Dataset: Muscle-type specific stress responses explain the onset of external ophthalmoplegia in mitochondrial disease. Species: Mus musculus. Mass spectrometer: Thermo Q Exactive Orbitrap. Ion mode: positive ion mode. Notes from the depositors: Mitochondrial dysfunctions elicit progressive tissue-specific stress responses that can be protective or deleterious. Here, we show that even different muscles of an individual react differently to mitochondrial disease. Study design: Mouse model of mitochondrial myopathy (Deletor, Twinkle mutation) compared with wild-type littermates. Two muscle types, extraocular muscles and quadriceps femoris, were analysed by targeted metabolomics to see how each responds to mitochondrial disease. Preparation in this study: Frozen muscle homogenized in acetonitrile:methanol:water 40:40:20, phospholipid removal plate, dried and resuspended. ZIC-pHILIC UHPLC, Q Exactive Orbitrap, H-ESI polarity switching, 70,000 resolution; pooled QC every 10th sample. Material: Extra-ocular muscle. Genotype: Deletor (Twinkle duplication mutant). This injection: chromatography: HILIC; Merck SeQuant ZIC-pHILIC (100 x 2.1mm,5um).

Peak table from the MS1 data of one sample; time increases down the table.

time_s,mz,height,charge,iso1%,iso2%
134,253.216,1.9e6,1,19,-
134,430.244,1.8e6,1,27,-
134,676.679,1.7e6,1,24,-
134,438.379,1.6e6,-,-,-
134,358.259,1.4e6,-,-,-
134,312.262,1.2e6,-,-,-
134,482.405,9.9e5,-,-,-
134,341.269,8.4e5,-,-,-
134,325.274,8.2e5,-,-,-
134,468.390,6.8e5,-,-,-
134,364.248,6.6e5,-,-,-
134,388.306,5.4e5,-,-,-
134,319.300,4.7e5,-,-,-
134,418.352,4.5e5,-,-,-
134,451.382,4.4e5,-,-,-
134,307.263,4.4e5,-,-,-
134,321.315,4.1e5,-,-,-
134,324.261,3.5e5,-,-,-
134,434.326,2.3e5,-,-,-
135,311.221,2.0e6,-,-,-
135,341.305,1.0e6,1,29,-
135,399.250,9.8e5,-,-,-
135,526.431,8.5e5,1,35,-
135,372.274,7.6e5,-,-,-
135,424.363,7.5e5,-,-,-
135,374.289,7.1e5,-,-,-
135,246.152,6.3e5,-,-,-
135,482.325,5.9e5,-,-,-
135,390.286,5.4e5,-,-,-
135,366.373,5.1e5,-,-,-
135,512.416,4.8e5,-,-,-
135,425.306,4.3e5,-,-,-
135,614.484,3.7e5,-,-,-
135,249.221,3.6e5,-,-,-
135,451.319,3.3e5,-,-,-
135,400.306,3.1e5,-,-,-
135,329.288,3.0e5,-,-,-
135,69.070,2.9e5,-,-,-
135,386.254,2.3e5,-,-,-
136,263.237,1.8e6,1,21,-
136,285.242,1.7e6,-,-,-
136,315.253,1.6e6,-,-,-
136,394.353,1.5e6,1,31,-
136,299.222,1.0e6,-,-,-
136,344.243,1.0e6,-,-,-
136,271.190,1.0e6,-,-,-
136,342.264,9.8e5,-,-,-
136,422.348,7.9e5,-,-,-
136,526.314,6.2e5,-,-,-
136,339.253,5.4e5,-,-,-
136,301.237,5.1e5,-,-,-
136,403.232,3.9e5,-,-,-
136,414.321,3.5e5,-,-,-
136,318.264,3.4e5,-,-,-
137,267.195,2.0e6,1,21,-
137,283.263,1.8e6,-,-,-
137,375.311,1.7e6,-,-,-
137,277.216,1.7e6,-,-,-
137,450.379,1.5e6,-,-,-
137,295.263,1.4e6,-,-,-
137,323.258,1.3e6,-,-,-
137,446.348,1.2e6,1,36,-
137,332.279,1.1e6,-,-,-
137,460.254,8.5e5,-,-,-
137,308.222,8.1e5,-,-,-
137,339.217,7.3e5,-,-,-
137,460.327,6.8e5,-,-,-
137,374.254,6.5e5,-,-,-
137,249.185,6.1e5,-,-,-
137,337.201,6.0e5,-,-,-
137,427.305,5.7e5,-,-,-
137,327.216,5.7e5,-,-,-
137,291.195,5.6e5,-,-,-
137,309.279,5.5e5,-,-,-
137,352.248,4.6e5,-,-,-
137,458.311,4.0e5,-,-,-
137,442.338,4.0e5,-,-,-
137,620.617,3.7e5,-,-,-
138,362.291,1.9e6,1,25,-
138,357.300,1.6e6,1,30,-
138,309.206,1.6e6,-,-,-
138,462.342,1.6e6,1,33,-
138,420.332,1.5e6,1,25,-
138,350.326,1.3e6,-,-,-
138,317.269,1.3e6,-,-,-
138,524.299,1.2e6,-,-,-
138,360.274,1.1e6,-,-,-
138,316.248,1.0e6,-,-,-
138,243.195,9.9e5,-,-,-
138,346.258,9.8e5,-,-,-
138,328.248,9.7e5,-,-,-
138,444.332,9.4e5,-,-,-
138,255.232,9.4e5,-,-,-
138,321.206,9.3e5,1,35,-
138,318.228,9.1e5,-,-,-
138,297.279,9.0e5,-,-,-
138,381.202,8.6e5,-,-,-
138,257.211,8.2e5,-,-,-
138,370.331,7.8e5,-,-,-
138,339.289,7.8e5,-,-,-
138,357.311,7.6e5,-,-,-
138,269.247,7.5e5,-,-,-
138,337.237,6.9e5,-,-,-
138,340.248,6.3e5,-,-,-
138,306.243,6.2e5,-,-,-
138,342.300,5.8e5,-,-,-
138,310.178,5.1e5,-,-,-
138,334.295,5.0e5,-,-,-
138,396.260,4.9e5,-,-,-
138,366.204,4.8e5,-,-,-
138,293.248,4.6e5,-,-,-
138,326.306,4.0e5,-,-,-
138,350.232,3.8e5,-,-,-
138,570.282,3.8e5,-,-,-
138,354.227,3.6e5,-,-,-
138,442.316,3.5e5,-,-,-
138,57.069,3.4e5,-,-,-
138,370.295,3.3e5,-,-,-
138,353.268,3.2e5,-,-,-
138,274.238,3.2e5,-,-,-
138,371.279,3.2e5,-,-,-
139,293.211,1.7e6,-,-,-
139,257.175,1.6e6,-,-,-
139,283.227,1.5e6,-,-,-
139,354.337,1.0e6,1,35,-
139,298.274,1.0e6,-,-,-
139,251.200,9.8e5,-,-,-
139,370.259,9.4e5,-,-,-
139,300.290,9.3e5,-,-,-
139,288.217,9.2e5,-,-,-
139,325.139,8.6e5,-,-,-
139,287.222,7.9e5,-,-,-
139,336.311,7.6e5,-,-,-
139,368.316,6.4e5,-,-,-
139,376.269,6.1e5,-,-,-
139,297.206,6.1e5,-,-,-
139,320.222,6.0e5,-,-,-
139,307.190,6.0e5,-,-,-
139,235.206,5.6e5,-,-,-
139,445.316,5.6e5,-,-,-
139,321.242,5.5e5,-,-,-
139,339.208,5.4e5,-,-,-
139,429.321,5.4e5,-,-,-
139,342.227,4.8e5,-,-,-
139,414.285,4.5e5,-,-,-
139,388.269,4.1e5,-,-,-
139,286.274,3.8e5,-,-,-
139,333.300,3.5e5,-,-,-
139,308.207,3.2e5,-,-,-
141,272.186,1.7e6,-,-,-
141,354.249,1.6e6,1,24,28
141,296.259,1.6e6,-,-,-
141,345.264,1.5e6,-,-,-
141,255.195,1.5e6,-,-,-
141,408.279,1.4e6,-,-,-
141,328.285,1.4e6,-,-,-
141,368.264,1.3e6,-,-,-
141,253.180,1.2e6,-,-,-
141,280.104,1.2e6,-,-,-
141,343.248,1.0e6,-,-,-
141,283.190,9.5e5,-,-,-
141,279.159,9.0e5,-,-,-
141,272.222,8.4e5,-,-,-
141,267.232,7.6e5,-,-,-
141,380.337,7.6e5,-,-,-
141,331.248,7.6e5,-,-,-
141,149.023,7.1e5,-,-,-
141,619.613,6.9e5,-,-,-
141,305.211,6.5e5,-,-,-
141,362.281,6.4e5,-,-,-
141,275.200,6.3e5,-,-,-
141,300.217,6.2e5,-,-,-
141,334.250,6.1e5,-,-,-
141,329.280,6.1e5,-,-,-
141,304.248,6.0e5,-,-,-
141,308.295,5.7e5,-,-,-
141,295.190,5.5e5,-,-,-
141,332.243,5.4e5,-,-,-
141,404.264,5.0e5,-,-,-
141,273.206,5.0e5,-,-,-
141,403.305,4.9e5,-,-,-
141,324.290,4.8e5,-,-,-
141,376.233,4.8e5,-,-,-
141,319.192,4.4e5,-,-,-
141,324.253,4.4e5,-,-,-
141,348.238,4.4e5,-,-,-
141,312.253,4.2e5,-,-,-
141,358.222,4.0e5,-,-,-
141,498.319,4.0e5,-,-,-
141,364.306,3.9e5,-,-,-
141,306.300,3.9e5,-,-,-
141,161.132,3.8e5,-,-,-
141,359.243,3.8e5,-,-,-
141,340.212,3.6e5,-,-,-
142,241.180,1.9e6,-,-,-
142,293.197,1.8e6,-,-,-
142,310.310,1.7e6,-,-,-
142,273.170,1.7e6,-,-,-
142,255.159,1.5e6,-,-,-
142,283.282,1.4e6,-,-,-
